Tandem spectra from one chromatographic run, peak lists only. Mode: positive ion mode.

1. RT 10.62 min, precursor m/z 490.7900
# Peak m/z,height
179.073,0.73
190.062,0.95
194.015,0.45
203.179,0.46
226.095,0.46
239.146,0.43
289.183,0.89
293.122,0.64
351.232,0.48
356.178,0.48
402.348,0.45
409.419,0.41
411.317,0.54
433.260,0.59
443.020,0.43
446.293,0.64
451.243,1.00
451.292,0.41
458.383,0.55
474.250,0.50
474.377,0.89
482.813,0.50

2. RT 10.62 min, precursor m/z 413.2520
# Peak m/z,height
85.099,0.32
89.058,0.67
125.050,0.44
149.023,1.00
149.029,0.61
155.035,0.57
194.155,0.32
201.164,0.41
245.121,0.33
275.161,0.33
291.012,0.33
298.053,0.33
331.010,0.52
332.157,0.48
332.224,0.63
343.317,0.84
355.076,0.83
355.207,0.33
359.259,0.33
367.227,0.40
369.203,0.35
372.234,0.33

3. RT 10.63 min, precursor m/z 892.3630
# Peak m/z,height
754.313,0.01
892.360,1.00

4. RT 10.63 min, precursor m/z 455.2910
# Peak m/z,height
83.087,0.85
85.042,0.36
97.100,0.28
115.079,0.28
135.047,0.71
157.081,0.29
177.092,0.25
193.199,0.29
213.127,0.26
219.210,0.28
294.244,0.30
299.158,0.39
338.016,0.47
341.201,0.26
353.320,0.37
365.163,0.76
374.284,0.33
409.316,1.00
414.192,0.56
415.719,0.26
419.310,0.78
455.288,0.54

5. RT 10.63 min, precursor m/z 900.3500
# Peak m/z,height
155.069,0.01
304.118,0.01
468.683,0.01
469.136,0.01
469.269,0.02
503.239,0.01
555.178,0.02
619.466,0.02
627.411,0.01
728.280,0.03
758.608,0.02
762.945,0.01
767.945,0.01
771.284,0.02
771.310,0.04
771.781,0.01
811.151,0.01
846.624,0.02
854.243,0.02
872.015,0.01
881.981,0.01
900.351,1.00

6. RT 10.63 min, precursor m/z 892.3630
# Peak m/z,height
453.172,0.01
797.324,0.01
892.360,1.00

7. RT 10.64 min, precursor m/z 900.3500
# Peak m/z,height
364.176,0.02
455.314,0.02
461.109,0.02
469.130,0.02
479.358,0.01
488.156,0.01
500.067,0.01
581.299,0.01
586.266,0.01
678.183,0.01
712.285,0.02
731.470,0.03
762.811,0.02
779.636,0.02
784.098,0.02
825.128,0.01
840.775,0.01
850.284,0.01
859.371,0.01
861.500,0.01
888.124,0.01
900.339,1.00

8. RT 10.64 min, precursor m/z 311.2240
# Peak m/z,height
93.069,0.45
95.085,0.35
104.055,0.46
121.100,0.49
123.120,0.37
134.088,0.25
135.120,0.25
136.055,0.24
149.139,0.76
151.149,0.35
179.070,1.00
184.008,0.19
193.085,0.23
229.879,0.34
251.173,0.44
254.186,0.28
256.075,0.20
283.155,0.38
293.218,0.29
293.257,0.21
297.148,0.25
297.161,0.22

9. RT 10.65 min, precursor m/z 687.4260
# Peak m/z,height
111.114,0.53
133.081,0.92
164.973,0.75
175.103,0.87
177.074,1.00
301.135,0.63
303.159,0.70
311.253,0.55
369.217,0.58
435.938,0.90
471.332,0.70
473.166,0.60
478.307,0.90
509.860,0.58
518.293,0.58
522.212,1.00
547.258,0.68
559.386,0.70
562.169,0.63
600.370,0.58
664.753,0.63
671.377,0.75

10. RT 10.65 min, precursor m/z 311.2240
# Peak m/z,height
79.057,0.52
83.088,1.00
91.053,0.38
93.073,0.57
95.086,0.45
109.100,0.83
111.121,0.40
137.129,0.49
151.145,0.40
153.038,0.63
161.107,0.38
168.098,0.68
183.001,0.39
193.201,0.51
201.138,0.36
226.157,0.43
229.128,0.46
241.139,0.46
251.178,0.67
256.167,0.49
270.187,0.64
296.131,0.73

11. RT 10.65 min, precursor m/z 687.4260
# Peak m/z,height
277.141,0.32
280.030,0.37
301.274,0.35
307.031,0.70
337.783,0.67
375.200,0.35
431.129,0.34
433.205,0.35
505.827,0.79
539.406,0.41
542.627,0.44
564.135,0.34
569.273,0.54
591.342,0.34
617.283,0.41
629.328,0.34
635.542,0.38
643.891,0.67
645.534,0.48
670.395,0.45
671.482,0.37
671.509,1.00

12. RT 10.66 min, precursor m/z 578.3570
# Peak m/z,height
99.081,0.68
143.095,0.72
190.064,1.00
251.089,0.79
275.204,0.60
281.090,0.64
301.079,0.53
335.129,0.94
339.102,0.62
363.163,0.87
376.391,0.64
401.108,0.55
431.224,0.57
492.360,0.87
495.142,0.83
497.304,0.74
502.171,0.83
502.349,0.66
504.325,0.66
504.837,0.60
538.958,0.55
560.340,0.53

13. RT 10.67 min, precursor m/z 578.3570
# Peak m/z,height
123.081,0.82
139.050,0.43
226.135,0.84
279.093,0.65
289.980,0.45
290.159,0.35
293.015,0.35
298.160,0.42
301.068,0.51
325.211,0.35
333.268,0.38
377.216,0.38
378.293,0.51
404.287,1.00
409.736,0.39
411.175,0.42
421.095,0.42
484.327,0.41
498.379,0.53
504.184,0.36
505.321,0.36
574.348,0.55

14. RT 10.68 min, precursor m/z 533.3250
# Peak m/z,height
117.088,0.81
488.217,1.00

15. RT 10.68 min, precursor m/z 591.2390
# Peak m/z,height
59.052,0.41
163.115,0.45
177.098,0.44
223.133,0.45
267.149,0.32
308.119,0.38
311.252,0.34
318.094,0.52
335.295,0.56
343.385,0.41
393.199,0.32
426.251,0.33
441.276,0.38
443.072,0.33
455.332,0.34
467.321,0.36
488.203,0.34
496.302,0.88
521.624,0.48
542.397,0.45
548.344,0.45
550.182,1.00

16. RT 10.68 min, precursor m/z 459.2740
# Peak m/z,height
109.101,0.25
168.056,0.22
197.096,0.20
233.048,1.00
251.085,0.26
276.092,0.26
301.152,0.35
303.243,0.21
309.066,0.22
316.210,0.26
317.182,0.23
323.218,0.29
327.240,0.31
331.813,0.20
345.284,0.29
347.226,0.27
372.330,0.20
392.210,0.23
401.214,0.27
413.280,0.29
418.229,0.37
419.235,0.21

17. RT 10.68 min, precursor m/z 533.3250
# Peak m/z,height
295.206,0.45
463.820,0.50
475.234,0.54
488.201,1.00
488.219,0.42

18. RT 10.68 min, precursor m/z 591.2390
# Peak m/z,height
112.116,0.43
133.085,1.00
161.068,0.58
165.101,0.62
231.126,0.90
254.152,0.50
255.083,0.43
368.321,0.55
378.216,0.50
383.185,0.43
421.285,0.57
455.336,0.47
459.834,0.57
465.427,0.60
472.343,0.48
480.757,0.43
507.228,0.48
507.801,0.65
511.065,0.97
512.308,0.43
550.883,0.47
555.853,0.50

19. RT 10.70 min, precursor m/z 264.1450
# Peak m/z,height
81.069,0.21
97.066,0.25
107.086,0.41
115.062,0.43
149.008,0.23
149.023,0.77
177.127,0.25
183.064,0.34
194.100,0.22
194.110,0.51
206.107,0.27
207.096,0.40
207.104,0.39
208.108,0.90
208.119,0.33
219.005,0.24
220.125,0.24
221.126,0.93
222.122,1.00
223.976,0.35
234.050,0.51
235.131,0.39

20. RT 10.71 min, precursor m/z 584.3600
# Peak m/z,height
89.064,0.13
117.088,0.09
203.031,0.11
204.881,0.15
265.104,0.09
265.130,0.09
282.220,0.09
360.434,0.08
362.113,0.11
364.257,0.15
371.359,0.11
417.198,0.10
457.199,0.09
461.207,0.16
462.222,0.09
464.264,0.09
497.810,0.09
502.977,0.14
505.269,0.11
536.310,0.10
570.240,0.22
584.351,1.00

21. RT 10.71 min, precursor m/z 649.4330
# Peak m/z,height
59.053,0.21
133.088,0.38
184.069,1.00
184.082,0.51
207.150,0.24
224.092,0.22
233.130,0.21
250.185,0.43
254.208,0.21
304.902,0.34
306.265,0.39
359.106,0.21
389.229,0.22
442.149,0.29
491.294,0.49
545.288,0.21
582.307,0.93
585.899,0.21
591.269,0.45
603.811,0.34
607.209,0.25
614.521,0.34

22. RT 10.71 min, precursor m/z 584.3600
# Peak m/z,height
149.025,0.79
183.091,0.56
206.063,0.56
244.158,0.64
257.135,0.62
261.127,0.64
265.052,0.82
298.284,0.92
302.155,1.00
369.353,0.87
381.157,0.92
461.201,0.64
466.366,0.69
483.266,0.90
484.726,0.59
486.330,0.69
496.770,0.62
497.327,0.82
502.135,0.85
522.955,0.64
543.525,0.64
569.650,0.90

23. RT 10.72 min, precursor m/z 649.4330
# Peak m/z,height
134.092,0.29
177.109,0.38
184.070,0.98
184.076,0.31
237.071,0.28
289.171,0.29
319.155,0.29
335.121,0.38
336.168,0.34
364.933,0.31
442.181,0.29
487.443,0.32
491.297,0.57
509.392,0.40
526.390,0.29
546.884,0.34
561.379,0.31
567.262,0.28
575.297,0.37
583.314,1.00
631.326,0.32
636.373,0.55

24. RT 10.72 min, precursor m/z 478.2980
# Peak m/z,height
126.127,0.08
131.088,0.07
156.057,1.00
157.061,0.10
198.952,0.08
203.063,0.09
233.088,0.10
247.123,0.08
259.851,0.08
301.125,0.08
302.112,0.12
308.170,0.10
317.149,0.13
318.166,0.44
357.280,0.07
367.136,0.25
367.150,0.18
397.213,0.08
419.329,0.07
443.395,0.12
461.270,0.16
462.386,0.07

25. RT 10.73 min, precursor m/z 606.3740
# Peak m/z,height
99.990,0.20
156.953,0.10
200.120,0.12
207.064,0.16
208.992,0.10
218.126,0.12
222.023,0.10
229.049,0.11
259.173,0.10
373.221,0.12
450.285,0.11
451.793,0.15
462.529,0.10
465.235,0.16
503.303,0.10
519.343,0.20
545.450,0.10
557.330,0.14
561.440,0.10
565.369,0.11
567.294,0.15
606.371,1.00

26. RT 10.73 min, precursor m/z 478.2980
# Peak m/z,height
59.053,0.44
89.067,0.16
103.074,0.15
143.129,0.15
156.049,0.34
156.057,0.67
157.066,0.57
165.157,0.30
205.042,0.21
237.162,0.28
311.132,0.17
317.154,0.23
318.162,1.00
318.180,0.33
319.174,0.16
367.136,0.55
394.210,0.19
435.227,0.16
437.214,0.18
437.290,0.33
438.300,0.34
478.299,0.16

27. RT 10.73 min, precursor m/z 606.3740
# Peak m/z,height
175.138,0.29
203.109,0.38
237.132,0.24
274.062,0.37
286.827,0.23
341.171,0.24
389.189,0.23
409.063,0.27
409.398,0.47
429.247,0.24
459.323,0.23
459.435,0.42
467.809,0.23
486.390,0.49
493.400,0.38
519.293,0.27
530.967,0.64
533.371,0.81
554.634,0.26
565.346,0.29
574.878,1.00
588.390,0.47

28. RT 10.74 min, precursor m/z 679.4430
# Peak m/z,height
105.068,0.17
129.052,0.23
137.119,0.36
184.077,1.00
185.080,0.24
245.147,0.60
304.150,0.20
343.204,0.17
375.199,0.18
377.227,0.17
425.219,0.26
453.155,0.20
467.813,0.21
473.338,0.24
511.319,0.22
552.687,0.34
569.248,0.19
597.104,0.35
622.402,0.26
642.198,0.42
650.755,0.20
653.783,0.29

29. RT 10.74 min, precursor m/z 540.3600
# Peak m/z,height
87.063,0.46
99.084,0.43
117.090,0.52
131.066,0.46
145.099,0.52
145.112,0.52
173.120,0.87
191.125,0.46
266.135,0.57
296.185,0.80
313.270,0.57
315.177,0.54
341.192,0.76
363.216,0.85
369.756,0.46
373.157,0.72
385.120,0.65
460.403,1.00
481.349,0.65
483.892,0.83
493.342,0.98
500.276,0.46

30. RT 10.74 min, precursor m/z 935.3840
# Peak m/z,height
175.139,0.01
203.067,0.02
233.183,0.01
309.143,0.01
310.094,0.01
393.219,0.01
539.203,0.01
613.942,0.01
642.087,0.01
713.336,0.02
755.816,0.01
763.794,0.01
776.745,0.02
797.354,0.01
806.324,0.03
871.415,0.01
882.746,0.01
890.057,0.01
890.604,0.01
892.339,0.02
914.511,0.01
935.383,1.00

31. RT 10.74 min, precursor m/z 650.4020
# Peak m/z,height
227.888,0.07
311.256,0.05
327.178,0.04
359.111,0.08
374.303,0.04
399.124,0.05
415.247,0.06
420.264,0.06
442.675,0.05
471.027,0.06
478.233,0.07
506.352,0.04
508.205,0.08
547.202,0.05
559.078,0.05
568.273,0.05
570.619,0.06
583.287,0.04
610.402,0.05
616.433,0.04
642.128,0.07
650.410,1.00

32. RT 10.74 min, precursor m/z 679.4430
# Peak m/z,height
89.062,0.04
101.067,0.03
140.071,0.03
184.073,0.06
187.118,0.04
303.167,0.05
313.275,0.04
321.156,0.03
336.943,0.11
342.151,0.03
397.057,0.07
461.175,0.05
462.362,0.06
477.979,0.03
507.788,0.09
524.103,0.06
549.369,0.04
596.951,0.04
639.786,0.04
671.297,0.06
675.105,0.04
679.451,1.00

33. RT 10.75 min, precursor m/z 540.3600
# Peak m/z,height
69.072,0.46
87.038,0.40
103.041,0.49
108.084,0.57
165.017,0.57
181.076,0.38
191.148,0.65
227.197,0.46
271.182,0.84
301.119,0.44
316.096,0.38
322.312,0.41
329.249,0.43
342.227,1.00
357.203,0.38
368.175,0.56
378.658,0.52
441.790,0.49
478.427,0.43
479.349,0.43
500.332,0.62
524.227,0.68

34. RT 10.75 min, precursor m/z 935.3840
# Peak m/z,height
453.182,0.01
791.963,0.01
808.343,0.01
849.355,0.01
880.318,0.01
896.874,0.01
920.246,0.01
928.656,0.01
935.378,1.00

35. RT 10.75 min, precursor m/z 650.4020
# Peak m/z,height
114.093,0.34
220.934,0.48
259.083,0.74
273.274,0.36
281.074,0.36
289.093,0.38
323.179,0.48
325.225,0.48
409.092,0.60
411.257,0.38
435.013,0.43
461.330,0.38
503.366,0.48
506.359,1.00
509.185,0.40
536.893,0.74
539.371,0.48
552.264,0.55
586.412,0.36
591.000,0.78
614.386,0.48
647.267,0.41

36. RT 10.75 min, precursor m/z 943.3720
# Peak m/z,height
259.123,0.02
260.139,0.02
461.259,0.02
505.229,0.02
505.597,0.02
595.094,0.02
629.336,0.02
656.802,0.02
714.038,0.03
728.742,0.02
737.325,0.02
739.282,0.02
751.896,0.02
765.204,0.02
790.744,0.02
814.680,0.03
826.994,0.02
844.613,0.02
883.365,0.02
900.413,0.02
902.221,0.02
943.367,1.00

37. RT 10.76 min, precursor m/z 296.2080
# Peak m/z,height
81.074,0.15
95.047,0.20
99.050,0.43
105.077,0.17
117.069,0.16
155.145,0.20
165.135,0.28
183.106,0.19
187.134,0.35
196.116,0.27
197.119,0.27
225.101,0.16
226.129,0.20
229.015,0.18
238.161,0.22
239.169,0.25
252.143,0.32
256.264,1.00
256.284,0.49
269.139,0.19
279.154,0.23
282.050,0.56

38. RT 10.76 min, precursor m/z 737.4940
# Peak m/z,height
109.055,0.04
226.105,0.03
260.144,0.05
335.748,0.02
374.309,0.04
419.259,0.03
431.944,0.02
475.788,0.03
494.733,0.02
523.285,0.04
555.180,0.03
572.298,0.02
596.829,0.04
616.844,0.02
620.311,0.02
629.110,0.02
664.469,0.03
684.891,0.02
715.445,0.03
721.111,0.02
729.003,0.02
737.499,1.00

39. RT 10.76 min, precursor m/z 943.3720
# Peak m/z,height
367.136,0.03
595.221,0.02
595.291,0.02
679.475,0.03
686.752,0.02
691.286,0.03
697.430,0.03
727.263,0.03
766.237,0.03
771.267,0.02
771.808,0.02
772.310,0.03
848.348,0.02
851.410,0.02
868.077,0.02
868.525,0.02
876.220,0.03
881.837,0.02
902.441,0.02
908.995,0.02
918.151,0.02
943.367,1.00

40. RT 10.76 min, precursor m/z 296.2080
# Peak m/z,height
91.061,0.26
95.083,0.23
106.080,0.17
140.919,0.28
141.062,0.27
147.128,0.15
172.116,0.20
186.098,0.29
186.123,0.32
200.148,0.21
205.093,0.24
211.138,0.23
225.122,0.22
226.156,0.22
238.124,0.20
239.164,0.20
253.198,0.16
256.267,1.00
263.845,0.16
281.134,0.21
281.228,0.16
294.129,0.16

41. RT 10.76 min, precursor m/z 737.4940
# Peak m/z,height
255.122,0.02
269.134,0.02
372.306,0.03
379.226,0.02
411.251,0.02
453.346,0.02
473.180,0.02
522.510,0.03
527.263,0.03
565.181,0.04
567.344,0.02
574.282,0.02
579.405,0.02
624.112,0.02
645.948,0.03
653.372,0.03
668.324,0.02
681.844,0.04
697.081,0.03
701.414,0.03
715.339,0.02
737.503,1.00

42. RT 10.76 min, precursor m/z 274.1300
# Peak m/z,height
105.035,0.38
105.068,0.35
111.043,0.26
121.097,0.32
123.984,0.27
135.117,0.36
163.057,0.37
163.152,0.35
191.134,0.37
199.037,0.36
215.145,0.29
218.163,0.35
228.080,0.29
233.137,0.26
244.112,0.27
245.115,0.60
246.131,0.27
258.092,0.36
259.129,0.31
259.139,1.00
259.153,0.26
260.149,0.60

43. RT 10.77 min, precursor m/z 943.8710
# Peak m/z,height
211.025,0.02
359.184,0.02
383.091,0.03
471.960,0.03
475.967,0.03
493.699,0.03
539.199,0.04
565.246,0.03
585.658,0.03
607.550,0.02
641.208,0.02
642.724,0.03
770.429,0.12
848.903,0.04
858.310,0.04
875.325,0.02
884.891,0.02
912.695,0.03
925.798,0.02
927.205,0.03
928.510,0.03
943.862,1.00

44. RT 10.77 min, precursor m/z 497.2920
# Peak m/z,height
95.087,0.72
109.065,0.72
113.141,0.34
123.117,0.54
135.044,1.00
137.062,0.35
137.134,0.46
147.113,0.92
153.056,0.51
163.153,0.34
179.186,0.55
191.185,0.40
269.184,0.34
279.222,0.52
393.323,0.70
395.329,0.47
411.336,0.73
429.335,0.67
439.329,0.45
457.329,0.99
475.305,0.83
480.355,0.36

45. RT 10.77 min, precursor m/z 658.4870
# Peak m/z,height
89.061,0.39
125.136,0.44
133.085,0.55
133.095,0.45
165.097,0.33
177.108,1.00
177.115,0.93
248.182,0.33
271.256,0.37
331.251,0.67
402.344,0.34
403.348,0.33
417.333,0.34
461.285,0.33
486.296,0.39
491.266,0.77
497.926,0.51
512.216,0.34
541.283,0.34
614.411,0.37
619.216,0.36
619.240,0.61

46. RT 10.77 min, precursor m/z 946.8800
# Peak m/z,height
69.879,0.08
173.086,0.05
222.135,0.05
367.042,0.07
426.995,0.06
448.205,0.09
463.241,0.05
643.293,0.06
648.258,0.08
692.456,0.05
701.393,0.05
740.873,0.05
770.581,0.08
775.296,0.05
819.294,0.09
844.768,0.07
865.441,0.05
865.947,0.07
887.458,0.15
905.319,0.07
907.215,0.05
946.872,1.00

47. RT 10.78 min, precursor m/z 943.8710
# Peak m/z,height
126.063,0.06
155.079,0.06
462.036,0.04
462.124,0.06
471.304,0.03
555.282,0.04
605.225,0.05
631.124,0.06
663.742,0.06
670.349,0.03
706.902,0.06
809.299,0.06
844.158,0.12
863.027,0.08
863.421,0.04
904.078,0.04
904.468,0.04
904.540,0.06
908.740,0.04
910.353,0.04
926.071,0.05
943.863,1.00

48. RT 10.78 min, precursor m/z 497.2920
# Peak m/z,height
95.083,0.11
107.083,0.14
109.068,0.23
135.047,1.00
147.122,0.14
149.130,0.13
153.057,0.23
175.149,0.16
177.093,0.10
189.169,0.18
203.180,0.29
215.183,0.10
229.123,0.11
231.088,0.13
287.271,0.15
305.280,0.12
341.179,0.12
393.323,0.11
395.330,0.13
411.325,0.12
439.316,0.21
439.331,0.11

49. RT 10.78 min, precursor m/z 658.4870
# Peak m/z,height
89.066,0.70
101.098,0.58
131.117,0.51
133.091,0.41
141.101,0.68
177.108,0.73
229.024,0.42
265.161,0.73
314.222,0.51
315.302,1.00
398.126,0.46
420.198,0.41
423.202,0.54
460.350,0.42
486.387,0.59
487.282,0.44
491.285,0.73
502.399,0.41
523.002,0.41
567.388,0.70
615.422,0.41
619.243,0.58

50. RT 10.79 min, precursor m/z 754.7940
# Peak m/z,height
183.033,0.03
281.095,0.06
335.257,0.07
385.249,0.05
394.263,0.06
450.251,0.03
477.352,0.03
517.373,0.03
552.267,0.03
552.302,0.03
554.094,0.05
576.203,0.03
625.268,0.04
626.250,0.03
633.341,0.03
662.555,0.03
668.769,0.03
673.202,0.03
711.291,0.08
715.193,0.05
747.269,0.03
754.800,1.00

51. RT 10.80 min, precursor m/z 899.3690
# Peak m/z,height
332.983,0.05
450.354,0.05
470.366,0.04
529.325,0.05
537.224,0.07
557.099,0.04
565.168,0.04
583.126,0.05
614.722,0.04
672.181,0.07
673.706,0.06
685.342,0.04
700.390,0.07
709.884,0.05
733.319,0.05
749.403,0.05
815.548,0.04
852.444,0.06
859.506,0.06
865.483,0.11
884.320,0.11
899.368,1.00

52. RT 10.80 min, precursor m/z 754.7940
# Peak m/z,height
121.021,0.16
185.111,0.37
271.709,0.22
285.692,0.21
429.272,0.56
441.118,0.23
455.266,0.20
457.207,0.26
537.120,0.16
540.198,0.30
564.421,0.18
598.650,0.29
615.415,0.25
616.670,0.22
632.300,0.17
637.107,0.25
674.208,0.19
690.445,0.23
697.464,0.26
715.388,0.18
720.326,0.44
754.800,1.00

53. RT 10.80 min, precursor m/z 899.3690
# Peak m/z,height
90.981,0.11
239.121,0.06
291.232,0.07
319.190,0.13
367.137,0.07
397.263,0.06
437.220,0.07
633.283,0.07
690.940,0.09
695.144,0.07
741.528,0.07
755.145,0.07
759.383,0.08
799.991,0.07
824.295,0.07
849.459,0.19
859.514,0.09
881.422,0.08
881.528,0.07
890.784,0.09
893.781,0.07
899.369,1.00

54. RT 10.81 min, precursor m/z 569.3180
# Peak m/z,height
99.079,0.20
133.092,0.47
178.103,0.22
183.212,0.20
221.140,0.29
228.210,0.16
239.090,0.17
283.189,0.22
309.136,0.18
344.223,0.41
345.251,0.17
355.136,0.31
371.227,0.23
381.229,0.38
385.183,0.17
463.756,0.17
496.315,0.30
498.483,0.17
533.339,0.24
537.286,0.22
561.020,0.50
569.316,1.00

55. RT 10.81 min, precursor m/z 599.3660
# Peak m/z,height
89.057,0.28
133.093,0.48
156.147,0.31
175.134,0.30
212.094,0.42
240.204,0.31
277.221,0.28
344.215,0.28
348.390,1.00
353.168,0.29
395.241,0.47
396.982,0.31
443.152,0.33
460.436,0.48
473.271,0.28
487.738,0.33
489.774,0.29
498.318,0.36
512.926,0.30
513.305,0.28
559.267,0.36
578.785,0.29

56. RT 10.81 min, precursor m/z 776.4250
# Peak m/z,height
106.072,0.01
306.890,0.01
321.069,0.01
340.134,0.02
362.197,0.01
415.225,0.02
459.777,0.01
506.009,0.02
569.282,0.02
570.240,0.01
577.506,0.01
580.118,0.01
623.913,0.01
640.112,0.01
651.404,0.01
663.398,0.01
733.539,0.02
735.297,0.01
759.694,0.01
761.135,0.01
762.729,0.01
776.432,1.00

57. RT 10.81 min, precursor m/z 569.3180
# Peak m/z,height
89.059,0.33
109.100,0.28
110.068,0.61
112.112,0.28
147.119,0.35
177.121,0.36
184.113,0.38
230.131,1.00
349.118,0.31
371.223,0.39
383.012,0.38
385.177,0.28
386.195,0.54
405.924,0.44
421.120,0.39
447.175,0.33
456.154,0.31
467.752,0.27
468.839,0.29
487.442,0.33
496.277,0.29
503.356,0.28

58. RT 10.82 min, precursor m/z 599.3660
# Peak m/z,height
103.081,0.51
144.081,1.00
175.145,0.43
208.135,0.58
215.030,0.44
237.086,0.36
311.985,0.61
325.274,0.45
334.210,0.49
353.185,0.32
365.249,0.43
370.990,0.36
373.222,0.38
407.327,0.34
412.278,0.35
418.084,0.62
453.826,0.38
478.188,0.81
510.282,0.34
510.449,0.47
519.382,0.36
531.208,0.34

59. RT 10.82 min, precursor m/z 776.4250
# Peak m/z,height
177.125,0.01
367.129,0.02
448.319,0.01
542.208,0.01
552.428,0.01
568.429,0.01
572.103,0.01
581.935,0.01
596.358,0.02
600.629,0.01
606.325,0.01
649.325,0.02
678.236,0.01
686.351,0.02
695.985,0.01
703.994,0.01
710.478,0.01
716.104,0.01
728.750,0.01
736.322,0.01
761.667,0.01
776.429,1.00

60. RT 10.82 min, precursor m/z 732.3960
# Peak m/z,height
112.114,0.01
158.110,0.01
273.121,0.01
401.162,0.01
402.166,0.01
484.724,0.01
609.870,0.01
659.392,0.01
662.425,0.01
696.112,0.01
732.406,1.00

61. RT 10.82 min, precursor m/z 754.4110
# Peak m/z,height
105.075,0.01
281.052,0.01
385.273,0.01
541.207,0.01
583.864,0.01
607.315,0.01
644.346,0.01
715.115,0.01
736.409,0.01
754.419,1.00

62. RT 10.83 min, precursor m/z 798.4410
# Peak m/z,height
133.085,0.02
251.206,0.02
383.200,0.01
387.160,0.01
413.241,0.01
414.161,0.01
439.315,0.01
529.653,0.01
531.681,0.01
546.885,0.01
547.063,0.01
551.501,0.01
618.814,0.01
619.251,0.02
627.039,0.01
631.286,0.02
633.847,0.01
655.249,0.02
656.143,0.01
775.496,0.01
781.391,0.01
798.443,1.00

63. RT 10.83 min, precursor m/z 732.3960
# Peak m/z,height
105.065,0.01
155.097,0.01
356.276,0.01
385.183,0.01
386.187,0.01
715.526,0.01
732.402,1.00

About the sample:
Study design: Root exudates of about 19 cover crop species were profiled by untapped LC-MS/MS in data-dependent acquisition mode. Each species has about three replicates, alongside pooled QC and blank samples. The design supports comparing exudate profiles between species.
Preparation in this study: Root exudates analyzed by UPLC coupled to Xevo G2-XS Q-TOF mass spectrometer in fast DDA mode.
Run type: pooled QC
Title: CoverCrop RootExudates LCMS/MS DDA
Repository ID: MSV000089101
